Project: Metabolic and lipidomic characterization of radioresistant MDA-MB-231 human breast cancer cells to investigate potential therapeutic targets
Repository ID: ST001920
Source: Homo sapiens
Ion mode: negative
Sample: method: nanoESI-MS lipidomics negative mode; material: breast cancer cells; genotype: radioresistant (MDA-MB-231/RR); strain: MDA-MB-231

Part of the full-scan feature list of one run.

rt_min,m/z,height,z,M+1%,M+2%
0.45,537.8,5.7e3,-,-,-
0.45,630.8,4.8e3,-,-,-
0.45,784.2,4.3e3,-,-,-
0.45,775.6,3.9e3,-,-,-
0.45,569.2,3.3e3,-,-,-
0.45,1041.5,3.2e3,-,-,-
0.46,579.9,5.0e3,-,-,-
0.46,559.8,4.8e3,-,-,-
0.46,818.3,4.8e3,1,74,-
0.46,774.4,3.6e3,-,-,-
0.46,635.9,3.3e3,-,-,-
0.46,632.9,5.0e3,-,-,-
0.46,835.5,4.7e3,-,-,-
0.46,748.7,4.5e3,-,-,-
0.46,597.9,4.1e3,-,-,-
0.46,1066.8,3.6e3,-,-,-
0.46,557.6,3.2e3,-,-,-
0.46,1071.1,3.0e3,-,-,-
0.46,1061.0,2.9e3,1,95,-
0.46,596.2,7.2e3,-,-,-
0.46,535.8,6.7e3,-,-,-
0.46,609.7,6.2e3,-,-,-
0.46,552.2,5.0e3,-,-,-
0.46,886.5,4.9e3,-,-,-
0.46,641.9,3.5e3,-,-,-
0.46,888.6,3.0e3,-,-,-
0.46,722.4,3.0e3,-,-,-
0.46,1069.6,2.9e3,-,-,-
0.46,592.5,4.7e3,-,-,-
0.46,581.7,4.5e3,-,-,-
0.46,810.1,4.2e3,1,62,-
0.46,758.5,3.9e3,-,-,-
0.46,766.5,3.9e3,-,-,-
0.46,1088.8,3.6e3,-,-,-
0.46,721.8,3.1e3,-,-,-
0.47,616.2,6.6e3,-,-,-
0.47,761.2,5.7e3,1,62,-
0.47,508.9,4.6e3,-,-,-
0.47,628.3,3.9e3,-,-,-
0.47,791.2,3.6e3,1,77,-
0.47,1069.7,3.1e3,-,-,-
0.47,654.7,3.0e3,-,-,-
0.47,1039.4,2.9e3,-,-,-
0.47,611.0,6.8e3,-,-,-
0.47,759.6,6.2e3,-,-,-
0.47,757.8,5.1e3,-,-,-
0.47,805.5,3.6e3,-,-,-
0.47,863.6,3.5e3,-,-,-
0.47,776.5,3.3e3,-,-,-
0.47,819.6,3.3e3,-,-,-
0.47,641.1,3.3e3,-,-,-
0.47,560.7,6.3e3,-,-,-
0.47,539.4,4.3e3,-,-,-
0.47,511.3,3.6e3,-,-,-
0.47,1030.5,3.5e3,-,-,-
0.47,1041.3,3.1e3,-,-,-
0.47,589.8,5.2e3,-,-,-
0.47,635.5,3.0e3,-,-,-
0.47,561.7,6.9e3,-,-,-
0.47,789.3,5.8e3,-,-,-
0.47,616.3,5.4e3,-,-,-
0.47,808.5,5.2e3,-,-,-
0.47,581.2,3.8e3,-,-,-
0.47,1068.1,3.8e3,-,-,-
0.48,551.1,4.7e3,-,-,-
0.48,634.0,4.3e3,-,-,-
0.48,596.1,7.1e3,-,-,-
0.48,589.0,4.0e3,-,-,-
0.48,618.1,3.9e3,1,61,-
0.48,1062.3,3.7e3,-,-,-
0.48,764.5,3.0e3,-,-,-
0.48,606.7,6.7e3,-,-,-
0.48,600.0,4.6e3,-,-,-
0.48,819.4,4.5e3,-,-,-
0.48,617.2,4.1e3,-,-,-
0.48,844.4,3.5e3,-,-,-
0.48,1062.5,3.5e3,-,-,-
0.48,809.2,3.4e3,-,-,-
0.48,861.6,3.3e3,-,-,-
0.48,552.5,3.1e3,-,-,-
0.48,591.1,3.0e3,-,-,-
0.48,1042.5,2.9e3,-,-,-
0.48,785.1,6.7e3,-,-,-
0.48,630.9,3.8e3,-,-,-
0.48,750.6,3.4e3,-,-,-
0.48,561.4,7.5e3,-,-,-
0.48,538.0,5.6e3,-,-,-
0.48,593.4,5.1e3,-,-,-
0.48,836.4,4.3e3,1,52,-
0.48,600.3,3.9e3,-,-,-
0.48,721.6,3.8e3,-,-,-
0.48,577.0,3.7e3,-,-,-
0.48,774.5,3.4e3,-,-,-
0.48,783.0,3.2e3,-,-,-
0.49,558.8,7.4e3,-,-,-
0.49,578.1,6.8e3,-,-,-
0.49,612.6,6.7e3,1,59,-
0.49,748.6,6.3e3,-,-,-
0.49,580.2,4.7e3,-,-,-
0.49,722.6,4.2e3,-,-,-
0.49,1066.0,4.1e3,-,-,-
0.49,549.3,3.2e3,-,-,-
0.49,866.4,3.1e3,-,-,-
0.49,557.0,5.5e3,-,-,-
0.49,568.4,5.2e3,-,-,-
0.49,759.0,4.4e3,-,-,-
0.49,552.0,4.1e3,-,-,-
0.49,629.9,3.7e3,-,-,-
0.49,746.7,3.1e3,-,-,-
0.49,791.3,2.9e3,-,-,-
0.49,536.1,6.9e3,-,-,-
0.49,611.7,6.1e3,-,-,-
0.49,759.3,5.1e3,-,-,-
0.49,636.2,3.0e3,-,-,-
0.49,644.1,3.4e3,-,-,-
0.49,1030.7,2.9e3,1,77,-
0.50,808.7,5.4e3,-,-,-
0.50,634.6,3.4e3,-,-,-
0.50,635.1,3.3e3,-,-,-
0.50,887.8,3.2e3,-,-,-
0.50,582.9,6.2e3,-,-,-
0.50,592.1,6.0e3,-,-,-
0.50,613.7,5.3e3,-,-,-
0.50,783.9,4.5e3,-,-,-
0.50,550.1,4.5e3,-,-,-
0.50,510.7,3.7e3,-,-,-
0.50,561.7,7.2e3,-,-,-
0.50,578.2,7.1e3,-,-,-
0.50,607.6,5.5e3,-,-,-
0.50,790.3,4.6e3,-,-,-
0.50,834.4,3.4e3,-,-,-
0.50,774.8,3.1e3,-,-,-
0.50,1042.2,3.0e3,-,-,-
0.50,539.0,7.5e3,-,-,-
0.50,600.2,4.7e3,-,-,-
0.50,606.2,4.3e3,-,-,-
0.50,597.1,4.0e3,-,-,-
0.50,1067.5,4.0e3,-,-,-
0.50,550.3,3.7e3,-,-,-
0.50,784.6,3.2e3,-,-,-
0.50,596.5,5.6e3,-,-,-
0.50,614.2,5.4e3,-,-,-
0.50,1040.4,3.7e3,-,-,-
0.50,567.5,3.6e3,-,-,-
0.50,600.8,3.5e3,-,-,-
0.51,559.8,5.8e3,-,-,-
0.51,831.6,3.3e3,-,-,-
0.51,511.0,5.3e3,-,-,-
0.51,538.8,5.0e3,-,-,-
0.51,758.2,4.1e3,-,-,-
0.51,552.1,4.1e3,-,-,-
0.51,558.0,4.0e3,-,-,-
0.51,750.5,3.6e3,-,-,-
0.51,1038.4,3.5e3,-,-,-
0.51,589.6,3.4e3,-,-,-
0.51,590.1,5.7e3,-,-,-
0.51,783.9,4.1e3,-,-,-
0.51,639.8,4.6e3,-,-,-
0.51,1065.7,4.4e3,-,-,-
0.51,632.6,4.3e3,-,-,-
0.51,749.8,3.0e3,-,-,-
0.52,886.6,5.7e3,1,89,-
0.52,592.3,5.1e3,-,-,-
0.52,626.2,3.8e3,-,-,-
0.52,720.6,3.1e3,-,-,-
0.52,864.6,3.1e3,-,-,-
0.52,642.3,2.9e3,-,-,-
0.52,549.8,3.2e3,-,-,-
0.52,628.1,3.1e3,-,-,-
0.52,834.6,2.9e3,-,-,-
0.52,835.5,4.6e3,-,-,-
0.52,540.3,4.3e3,-,-,-
0.52,750.6,3.9e3,-,-,-
0.52,1039.4,3.4e3,1,104,-
0.52,773.6,3.0e3,-,-,-
0.52,761.3,5.8e3,1,48,-
0.52,591.2,4.8e3,-,-,-
0.52,863.6,4.6e3,-,-,-
0.52,598.4,4.0e3,-,-,-
0.52,766.6,3.7e3,1,68,-
0.52,721.5,3.6e3,-,-,-
0.52,618.4,3.5e3,-,-,-
0.52,631.6,3.1e3,-,-,-
0.52,512.1,3.0e3,-,-,-
0.52,744.6,3.0e3,-,-,-
0.53,575.8,3.9e3,-,-,-
0.53,773.5,3.1e3,-,-,-
0.53,548.9,3.0e3,-,-,-
0.53,616.9,4.4e3,-,-,-
0.53,642.1,4.1e3,-,-,-
0.53,579.5,3.1e3,-,-,-
0.53,761.8,4.4e3,-,-,-
0.53,749.5,3.5e3,-,-,-
0.53,578.8,3.4e3,-,-,-
0.53,1060.7,3.1e3,-,-,-
0.53,533.7,3.0e3,-,-,-
0.53,509.0,5.1e3,-,-,-
0.53,1068.6,4.3e3,-,-,-
0.54,593.1,3.9e3,-,-,-
0.54,634.0,3.8e3,-,-,-
0.54,626.2,3.7e3,-,-,-
0.54,1066.7,3.4e3,-,-,-
0.54,789.3,6.1e3,-,-,-
0.54,758.1,4.1e3,-,-,-
0.54,831.3,3.8e3,-,-,-
0.54,1061.7,3.4e3,-,-,-
0.54,552.4,3.4e3,-,-,-
0.54,604.0,3.1e3,-,-,-
0.54,1086.6,3.0e3,-,-,-
0.54,595.4,6.9e3,-,-,-
0.54,587.7,6.3e3,-,-,-
0.54,590.1,5.9e3,-,-,-
0.54,630.9,4.4e3,-,-,-
0.54,719.5,4.2e3,-,-,-
0.54,1064.4,3.6e3,-,-,-
0.54,1066.0,3.6e3,-,-,-
0.54,888.6,3.1e3,1,76,-
0.54,633.1,4.9e3,-,-,-
0.54,759.1,4.2e3,-,-,-
0.54,748.2,3.6e3,-,-,-
0.54,572.3,2.9e3,-,-,-
0.54,633.7,3.0e3,-,-,-
0.55,578.3,6.0e3,-,-,-
0.55,818.4,5.7e3,-,-,-
0.55,552.1,4.5e3,-,-,-
0.55,598.6,3.8e3,-,-,-
0.55,624.1,2.9e3,-,-,-
0.55,718.6,7.2e3,-,-,-
0.55,609.1,6.5e3,-,-,-
0.55,887.5,5.3e3,-,-,-
0.55,538.4,5.4e3,-,-,-
0.55,748.5,5.3e3,-,-,-
0.55,784.8,4.9e3,-,-,-
0.55,613.9,4.7e3,-,-,-
0.55,540.1,4.6e3,-,-,-
0.55,605.9,4.2e3,-,-,-
0.55,776.5,3.5e3,-,-,-
0.55,1114.6,3.1e3,-,-,-
0.55,774.5,2.9e3,-,-,-
0.55,1012.5,2.9e3,-,-,-
0.55,807.3,6.8e3,-,-,-
0.55,790.4,5.0e3,-,-,-
0.55,599.5,4.0e3,-,-,-
0.55,721.6,3.9e3,-,-,-
0.55,593.3,3.4e3,-,-,-
0.55,567.3,5.6e3,-,-,-
0.55,835.6,5.3e3,1,63,-
0.55,640.0,3.5e3,-,-,-
0.55,638.1,3.0e3,-,-,-
0.55,764.5,2.9e3,-,-,-
0.56,538.1,6.5e3,-,-,-
0.56,615.0,4.3e3,-,-,-
0.56,556.5,4.2e3,-,-,-
0.56,536.0,5.2e3,-,-,-
0.56,558.0,4.5e3,-,-,-
0.56,598.1,4.2e3,-,-,-
0.56,775.5,4.0e3,-,-,-
0.56,656.1,3.4e3,-,-,-
0.56,634.9,3.4e3,-,-,-
0.56,629.9,3.2e3,-,-,-
0.56,766.5,3.0e3,-,-,-
0.56,1013.8,2.9e3,-,-,-
0.56,607.0,7.4e3,-,-,-
0.56,819.4,4.1e3,1,69,-
0.56,1089.4,3.3e3,-,-,-
0.56,1039.7,3.2e3,-,-,-
0.56,833.6,3.2e3,-,-,-
0.56,510.2,2.9e3,-,-,-
0.56,792.4,2.9e3,-,-,-
0.56,539.0,6.7e3,-,-,-
0.56,567.3,5.9e3,-,-,-
0.56,580.3,4.7e3,-,-,-
0.56,557.5,3.7e3,-,-,-
0.57,612.4,7.2e3,-,-,-
0.57,595.4,6.2e3,-,-,-
0.57,559.4,5.4e3,-,-,-
0.57,593.5,3.9e3,-,-,-
0.57,631.8,3.8e3,-,-,-
0.57,790.7,3.8e3,1,73,-
0.57,575.5,3.4e3,-,-,-
0.57,861.6,3.1e3,-,-,-
0.57,508.6,2.9e3,-,-,-
0.57,1066.3,4.1e3,-,-,-
0.57,810.4,4.1e3,-,-,-
0.57,1060.3,3.0e3,-,-,-
0.57,561.4,7.2e3,-,-,-
0.57,613.8,4.4e3,-,-,-
0.57,1065.7,3.9e3,-,-,-
0.57,510.4,3.5e3,-,-,-
0.57,630.4,4.2e3,-,-,-
0.57,581.1,3.8e3,-,-,-
0.57,1014.3,3.2e3,-,-,-
0.57,1043.7,3.0e3,-,-,-
0.57,748.6,5.4e3,-,-,-
0.57,551.0,4.4e3,-,-,-
0.57,783.7,4.0e3,-,-,-
0.57,604.8,2.9e3,-,-,-
0.58,787.7,7.4e3,-,-,-
0.58,599.6,3.5e3,-,-,-
0.58,641.7,3.4e3,1,53,-
0.58,693.5,3.0e3,-,-,-
0.58,568.1,7.1e3,-,-,-
0.58,886.6,6.6e3,-,-,-
0.58,633.0,5.1e3,-,-,-
0.58,551.1,4.4e3,-,-,-
0.58,614.5,4.1e3,-,-,-
0.58,577.3,3.9e3,-,-,-
0.58,1067.7,3.7e3,-,-,-
0.58,576.1,5.4e3,-,-,-
0.58,582.1,5.3e3,-,-,-
0.58,551.1,4.4e3,-,-,-
0.58,1088.6,3.5e3,-,-,-
0.58,624.1,3.0e3,-,-,-
0.58,588.2,5.8e3,-,-,-
0.58,580.3,5.7e3,-,-,-
0.58,759.3,5.3e3,-,-,-
0.58,556.9,5.2e3,-,-,-
0.58,836.4,3.1e3,-,-,-
0.58,596.2,7.0e3,-,-,-
0.58,887.6,5.7e3,1,57,-
0.58,613.1,5.4e3,-,-,-
0.58,863.5,4.7e3,-,-,-
0.58,805.3,3.6e3,-,-,-
0.58,1040.6,3.4e3,-,-,-
0.59,511.1,5.8e3,-,-,-
0.59,818.2,5.1e3,-,-,-
0.59,1065.3,3.8e3,-,-,-
0.59,810.3,3.5e3,1,44,-
0.59,642.0,3.4e3,1,58,-
0.59,637.4,3.2e3,-,-,-
0.59,639.2,3.4e3,-,-,-
0.59,750.6,3.2e3,-,-,-
0.59,722.5,3.2e3,-,-,-
0.59,719.6,4.4e3,1,47,-
0.59,806.5,4.0e3,-,-,-
0.59,831.7,3.8e3,-,-,-
0.59,621.9,3.5e3,-,-,-
0.59,883.6,3.3e3,-,-,-
0.60,606.6,6.7e3,-,-,-
0.60,540.1,4.2e3,-,-,-
0.60,762.3,3.7e3,-,-,-
0.60,597.9,3.5e3,-,-,-
0.60,744.6,3.0e3,-,-,-
0.60,1086.3,3.0e3,-,-,-
0.60,601.2,3.0e3,-,-,-
0.60,611.8,6.6e3,-,-,-
0.60,568.3,6.4e3,-,-,-
0.60,595.2,6.0e3,-,-,-
0.60,640.0,3.7e3,-,-,-
0.60,834.4,3.6e3,-,-,-
0.60,1086.6,3.1e3,-,-,-
0.60,635.6,3.0e3,-,-,-
0.60,558.4,6.7e3,-,-,-
0.60,559.8,4.8e3,-,-,-
0.60,757.8,4.3e3,-,-,-
0.60,626.1,4.0e3,1,59,-
0.60,836.6,3.9e3,-,-,-
0.60,1069.7,3.4e3,-,-,-
0.60,634.9,3.3e3,-,-,-
0.60,749.8,3.0e3,-,-,-
0.60,615.6,6.4e3,-,-,-
0.60,718.5,6.3e3,-,-,-
0.60,567.0,5.6e3,-,-,-
0.60,613.6,4.4e3,-,-,-
0.60,595.7,4.0e3,-,-,-
0.60,1014.7,4.0e3,1,78,-
0.60,642.3,3.3e3,-,-,-
0.60,819.4,4.3e3,1,46,-
0.60,832.4,3.8e3,1,77,-
0.60,1013.5,3.1e3,-,-,-
0.60,861.4,2.9e3,-,-,-
0.61,511.3,4.7e3,1,52,-
0.61,540.0,3.5e3,-,-,-
0.61,766.5,3.1e3,-,-,-
0.61,746.5,2.9e3,-,-,-
0.61,536.4,7.1e3,-,-,-
0.61,612.9,5.9e3,-,-,-
0.61,790.4,5.2e3,-,-,-
0.61,581.2,4.0e3,-,-,-
0.61,633.3,3.5e3,-,-,-
0.61,831.6,2.9e3,-,-,-
0.61,560.8,7.1e3,-,-,-
0.61,592.1,5.8e3,-,-,-
0.61,580.1,5.3e3,-,-,-
0.61,567.2,4.9e3,-,-,-
0.61,596.5,5.8e3,-,-,-
0.61,614.2,4.8e3,-,-,-
0.61,550.0,4.7e3,-,-,-
0.61,1039.6,3.5e3,-,-,-
0.61,556.1,3.2e3,-,-,-
0.61,633.9,3.7e3,-,-,-
0.62,1066.5,4.1e3,-,-,-
0.62,552.4,3.4e3,-,-,-
0.62,1038.7,3.3e3,-,-,-
0.62,766.5,3.1e3,-,-,-
0.62,578.8,3.1e3,-,-,-
0.62,834.2,2.9e3,-,-,-
0.62,748.6,5.2e3,-,-,-
0.62,592.4,5.0e3,-,-,-
0.62,757.9,4.1e3,-,-,-
